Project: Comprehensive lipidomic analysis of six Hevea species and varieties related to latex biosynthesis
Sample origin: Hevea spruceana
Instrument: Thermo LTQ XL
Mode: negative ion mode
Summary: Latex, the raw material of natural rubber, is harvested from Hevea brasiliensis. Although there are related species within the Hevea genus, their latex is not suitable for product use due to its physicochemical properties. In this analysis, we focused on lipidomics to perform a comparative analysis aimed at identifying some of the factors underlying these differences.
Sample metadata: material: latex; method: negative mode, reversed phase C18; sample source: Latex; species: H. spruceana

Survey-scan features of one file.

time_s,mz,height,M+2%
16,544.1,2.7e3,-
19,210.9,3.2e3,-
23,1262.7,2.0e3,-
23,387.0,1.8e3,-
29,502.1,1.7e3,-
35,1146.0,2.6e3,-
37,250.1,1.7e3,-
37,304.9,2.1e3,-
43,880.4,2.3e3,-
48,233.2,6.9e3,-
52,641.1,1.1e4,-
56,543.1,6.8e3,-
64,880.4,2.0e3,-
71,415.1,3.5e3,-
73,501.1,1.9e4,-
73,425.1,4.8e3,-
75,250.1,2.7e3,-
88,642.1,4.3e3,-
88,210.9,1.9e3,-
93,250.1,3.0e3,-
100,501.1,6.6e3,-
100,1262.7,2.7e3,-
106,643.1,2.3e3,-
107,211.0,3.2e3,-
111,543.1,7.6e3,-
115,544.1,2.8e3,-
117,425.1,3.4e3,-
121,250.1,2.4e3,-
123,233.2,7.4e3,-
123,502.1,3.1e3,-
133,1146.0,2.9e3,-
137,249.1,1.4e4,-
137,387.0,3.1e3,-
138,543.1,7.4e3,-
138,1262.7,2.5e3,-
144,425.1,5.8e3,-
144,642.1,3.7e3,-
145,501.1,8.7e3,-
149,233.2,6.2e3,-
149,214.9,1.6e3,-
